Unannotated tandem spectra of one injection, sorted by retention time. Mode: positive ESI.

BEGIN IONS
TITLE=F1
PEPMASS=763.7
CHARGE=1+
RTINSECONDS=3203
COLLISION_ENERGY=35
489.2 140
506.5 183
515.6 111
516.6 105
570.2 215
581.7 131
582.7 108
584.0 120
587.4 102
597.6 999
598.7 764
599.6 476
600.6 127
644.6 98
653.5 126
664.6 132
702.1 216
702.7 218
719.6 358
720.7 196
747.6 568
748.9 163
END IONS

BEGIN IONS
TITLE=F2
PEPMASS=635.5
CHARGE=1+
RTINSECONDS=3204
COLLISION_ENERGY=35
232.3 111
233.3 264
234.2 216
235.2 143
317.4 100
318.4 96
388.3 103
410.4 112
415.5 188
416.5 145
444.6 120
445.5 162
446.5 100
457.5 110
458.5 174
536.4 103
573.6 97
574.6 244
575.5 270
599.5 175
616.6 101
617.6 999
END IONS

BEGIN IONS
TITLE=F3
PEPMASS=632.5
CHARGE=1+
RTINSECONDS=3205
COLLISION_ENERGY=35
232.2 582
233.2 885
234.3 822
235.3 335
236.4 249
238.3 250
316.5 260
408.4 401
413.4 278
414.4 548
415.5 276
444.5 353
456.6 249
457.4 453
535.5 411
536.4 344
573.5 259
574.6 380
614.5 755
615.6 999
616.6 682
617.5 637
END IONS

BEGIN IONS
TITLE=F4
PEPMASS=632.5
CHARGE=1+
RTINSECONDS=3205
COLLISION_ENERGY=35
231.3 135
232.3 239
233.3 283
234.3 282
237.3 99
386.5 99
413.6 134
414.5 209
415.4 110
442.4 168
443.5 162
444.5 186
456.5 143
457.4 137
535.6 101
536.5 123
572.6 177
573.6 256
574.6 147
597.6 123
614.5 400
615.6 999
END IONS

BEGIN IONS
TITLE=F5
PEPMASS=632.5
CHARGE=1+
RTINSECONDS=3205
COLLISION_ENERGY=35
231.2 185
232.3 402
233.3 351
234.3 265
413.5 231
414.4 217
437.2 184
442.4 247
443.5 193
444.5 150
454.4 155
456.5 195
533.5 133
534.4 207
535.6 134
553.6 136
571.7 194
572.5 266
573.5 169
596.7 164
613.8 470
614.6 999
END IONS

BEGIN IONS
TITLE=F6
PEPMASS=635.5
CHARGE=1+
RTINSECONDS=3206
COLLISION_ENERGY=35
232.3 91
233.3 244
234.3 296
235.2 139
237.3 104
238.3 133
398.3 135
408.5 181
414.5 114
415.5 125
416.5 119
444.6 157
446.6 93
457.5 121
458.5 137
536.6 96
537.6 106
573.6 135
574.6 193
575.5 296
599.6 116
617.5 999
END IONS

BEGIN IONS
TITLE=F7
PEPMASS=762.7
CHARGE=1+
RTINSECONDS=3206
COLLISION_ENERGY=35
467.7 47
507.3 85
508.6 71
509.4 54
578.6 111
579.7 90
589.2 61
595.7 173
596.6 839
597.6 999
598.6 316
599.6 198
607.3 46
636.4 36
663.3 51
683.4 99
701.2 166
701.9 40
719.2 95
719.9 45
745.7 51
746.6 63
END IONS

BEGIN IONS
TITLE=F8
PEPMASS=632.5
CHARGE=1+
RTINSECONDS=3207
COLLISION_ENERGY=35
232.3 568
233.3 709
234.3 655
235.3 321
407.4 303
408.5 333
413.4 309
414.4 459
415.5 362
444.6 326
445.5 282
458.5 325
534.6 319
535.5 351
536.5 289
573.5 383
574.5 280
575.5 283
614.6 568
615.7 999
616.7 472
617.6 570
END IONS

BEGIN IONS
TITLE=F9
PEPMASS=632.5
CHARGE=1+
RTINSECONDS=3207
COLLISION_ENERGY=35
223.2 95
232.2 225
233.3 332
234.3 233
235.3 181
266.4 109
309.4 109
407.5 130
408.4 147
413.5 231
414.4 149
442.5 179
443.4 189
444.6 100
456.5 194
535.6 144
572.6 182
573.5 321
574.6 191
597.7 209
614.8 500
615.7 999
END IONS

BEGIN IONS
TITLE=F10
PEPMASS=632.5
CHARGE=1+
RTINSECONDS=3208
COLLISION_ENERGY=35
221.3 104
231.2 121
232.3 190
233.2 249
234.3 169
291.3 102
406.6 111
407.4 107
412.4 107
413.4 133
414.4 107
442.4 155
443.6 211
444.5 127
455.5 108
456.4 92
534.6 118
554.3 124
569.0 96
572.4 188
573.7 102
614.5 999
END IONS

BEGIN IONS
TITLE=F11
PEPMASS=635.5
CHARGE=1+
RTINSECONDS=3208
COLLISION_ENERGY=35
232.3 177
233.2 357
234.3 346
235.3 173
238.4 154
388.5 147
399.4 156
408.6 195
414.6 167
415.4 265
416.5 212
444.5 155
445.6 210
458.5 170
537.5 138
573.5 162
574.7 379
575.5 288
576.6 177
599.7 213
616.7 178
617.5 999
END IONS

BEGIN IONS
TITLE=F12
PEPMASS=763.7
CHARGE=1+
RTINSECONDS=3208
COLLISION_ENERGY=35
469.0 100
472.2 98
492.3 110
502.6 130
505.5 110
506.5 113
507.4 138
508.6 174
511.5 224
570.3 112
579.7 146
580.5 101
590.6 190
597.4 830
598.5 999
599.5 506
621.6 160
666.6 103
702.7 211
719.6 135
720.4 127
747.8 582
END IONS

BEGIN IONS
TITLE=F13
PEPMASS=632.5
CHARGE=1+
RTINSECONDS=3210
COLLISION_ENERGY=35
232.3 171
233.2 280
234.3 297
235.3 163
316.3 110
317.4 142
399.4 131
408.5 136
413.7 116
414.5 190
437.3 110
439.5 112
443.5 114
444.4 217
456.5 145
457.6 160
458.5 113
535.4 115
537.6 144
572.6 112
574.5 232
616.6 999
END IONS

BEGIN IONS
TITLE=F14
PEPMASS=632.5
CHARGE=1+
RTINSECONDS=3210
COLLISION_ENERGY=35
231.2 118
232.3 236
233.2 274
234.3 205
292.4 110
304.4 107
407.5 111
408.6 175
413.5 109
414.3 129
415.5 101
443.6 152
444.5 152
456.6 123
535.5 99
536.7 100
572.5 156
573.4 253
574.5 137
597.7 99
614.8 228
615.6 999
END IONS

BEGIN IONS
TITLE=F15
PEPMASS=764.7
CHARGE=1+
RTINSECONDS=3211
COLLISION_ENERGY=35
505.8 77
506.4 93
509.6 86
512.6 121
544.8 140
571.8 148
580.5 86
581.5 131
584.6 93
598.6 999
599.6 703
600.5 690
601.7 108
603.4 79
622.4 123
661.6 286
685.3 215
703.3 297
721.2 807
732.4 100
748.6 302
749.6 111
END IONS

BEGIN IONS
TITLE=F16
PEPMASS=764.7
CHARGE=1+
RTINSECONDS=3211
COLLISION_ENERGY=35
399.4 92
453.3 94
500.6 113
502.6 137
506.4 90
507.5 102
569.7 124
579.5 117
580.6 113
581.7 135
590.5 102
596.9 153
597.6 456
598.6 999
599.6 290
600.3 94
602.6 115
644.5 92
649.5 115
702.4 189
719.7 296
747.7 265
END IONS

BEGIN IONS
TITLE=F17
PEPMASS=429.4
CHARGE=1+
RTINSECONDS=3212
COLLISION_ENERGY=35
137.1 46
149.1 49
163.2 219
164.3 138
165.1 999
166.1 87
175.1 90
177.1 53
189.2 45
191.2 66
201.2 67
205.2 298
215.2 35
219.2 80
289.3 40
365.2 42
383.3 55
387.5 35
401.4 131
402.4 43
411.4 179
412.5 43
END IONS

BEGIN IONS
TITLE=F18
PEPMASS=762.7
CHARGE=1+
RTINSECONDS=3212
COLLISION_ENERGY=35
451.2 48
507.3 63
528.2 45
541.5 64
560.5 53
578.5 62
579.6 120
580.8 84
589.5 167
596.5 921
597.5 999
598.6 544
599.7 157
600.8 65
619.4 73
683.1 91
700.7 161
701.5 283
718.6 144
719.7 237
745.9 155
746.7 179
END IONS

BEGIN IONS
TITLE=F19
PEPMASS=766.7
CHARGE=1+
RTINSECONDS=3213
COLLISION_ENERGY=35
259.4 64
312.4 59
439.7 74
511.6 62
539.5 70
550.8 71
581.5 103
582.5 84
598.4 792
599.4 706
600.5 290
601.6 84
620.3 66
625.4 100
649.8 74
661.4 261
674.0 65
685.2 340
703.3 333
721.2 999
748.7 199
766.9 134
END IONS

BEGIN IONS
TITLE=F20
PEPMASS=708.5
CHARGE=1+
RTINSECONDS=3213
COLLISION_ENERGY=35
607.3 116
663.4 999
END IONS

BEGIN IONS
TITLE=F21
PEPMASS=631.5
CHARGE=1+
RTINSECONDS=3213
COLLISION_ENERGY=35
232.1 248
233.2 227
234.3 160
235.3 102
315.4 134
381.7 89
387.4 112
407.4 252
437.5 137
443.5 130
444.6 119
456.5 99
457.5 103
486.4 105
535.6 113
536.4 127
572.5 120
573.4 314
597.6 157
614.6 128
615.6 999
616.4 170
END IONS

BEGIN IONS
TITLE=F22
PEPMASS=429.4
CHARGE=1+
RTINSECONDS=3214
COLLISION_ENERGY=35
137.1 45
149.1 52
163.1 206
164.1 102
165.1 999
166.2 100
175.1 83
177.2 47
187.3 40
189.1 45
191.1 82
201.2 50
205.2 283
219.2 83
233.2 37
317.4 41
383.4 46
387.3 51
401.4 144
402.5 50
411.3 199
412.4 42
END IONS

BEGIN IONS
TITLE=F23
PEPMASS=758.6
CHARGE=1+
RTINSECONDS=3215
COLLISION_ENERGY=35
249.2 106
281.2 574
298.9 123
341.1 110
429.0 257
496.5 83
502.1 170
503.1 392
558.1 93
589.6 240
590.6 146
591.6 335
592.5 291
600.5 999
601.4 240
676.4 140
694.5 161
695.4 224
698.5 96
722.7 89
739.7 236
740.6 113
END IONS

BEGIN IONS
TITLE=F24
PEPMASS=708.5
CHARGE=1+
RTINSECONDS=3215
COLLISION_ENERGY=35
607.5 143
663.4 999
END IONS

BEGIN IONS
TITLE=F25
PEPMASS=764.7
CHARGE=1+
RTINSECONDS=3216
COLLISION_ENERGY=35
291.5 76
420.4 66
464.5 103
469.6 70
483.3 103
507.4 76
523.8 94
545.5 75
575.9 146
580.9 99
598.7 398
599.6 477
600.6 318
603.7 80
636.9 124
661.4 144
675.7 100
685.4 132
703.5 223
721.3 999
748.4 288
749.5 162
END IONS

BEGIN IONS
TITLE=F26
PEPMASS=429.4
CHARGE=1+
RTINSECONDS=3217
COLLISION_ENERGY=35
137.2 44
149.1 55
163.2 180
164.2 166
165.1 999
166.2 77
175.3 69
177.2 57
189.2 33
191.2 89
201.3 59
203.2 30
205.2 264
215.2 29
219.1 84
233.2 30
289.3 29
383.2 53
387.5 37
401.4 115
411.4 143
412.4 56
END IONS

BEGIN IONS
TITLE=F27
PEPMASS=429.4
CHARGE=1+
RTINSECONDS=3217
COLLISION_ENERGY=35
136.1 40
137.2 49
149.1 84
163.1 150
164.1 360
165.1 999
166.1 252
175.2 38
177.2 53
187.3 39
189.5 42
190.4 44
191.3 47
205.1 448
206.2 73
219.1 64
367.1 41
384.4 44
385.4 54
387.4 65
402.5 118
412.5 152
END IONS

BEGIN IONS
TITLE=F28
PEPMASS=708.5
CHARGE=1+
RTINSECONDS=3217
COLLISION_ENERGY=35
607.4 135
663.4 999
END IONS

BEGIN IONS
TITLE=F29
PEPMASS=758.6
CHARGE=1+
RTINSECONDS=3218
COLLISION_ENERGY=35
281.2 999
298.6 125
325.2 104
341.1 153
415.3 141
429.1 161
502.7 508
503.6 162
571.7 125
589.1 134
590.7 215
591.6 256
592.7 118
600.5 889
601.5 217
676.5 112
677.6 175
694.5 160
695.5 130
713.5 117
739.6 311
740.6 227
END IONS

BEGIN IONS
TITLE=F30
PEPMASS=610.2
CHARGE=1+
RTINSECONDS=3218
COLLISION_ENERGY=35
221.2 63
267.1 164
281.1 100
285.0 45
355.1 999
371.0 60
546.4 21
547.5 23
563.6 25
564.4 23
565.4 22
576.9 25
591.5 33
END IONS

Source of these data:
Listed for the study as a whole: Medicago truncatula, blank sample
Acquired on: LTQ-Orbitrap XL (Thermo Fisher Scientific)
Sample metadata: treatment: 13C-labeled; cultivar: Jemalong A17; organism: Medicago truncatula; tissue: shoot
Project: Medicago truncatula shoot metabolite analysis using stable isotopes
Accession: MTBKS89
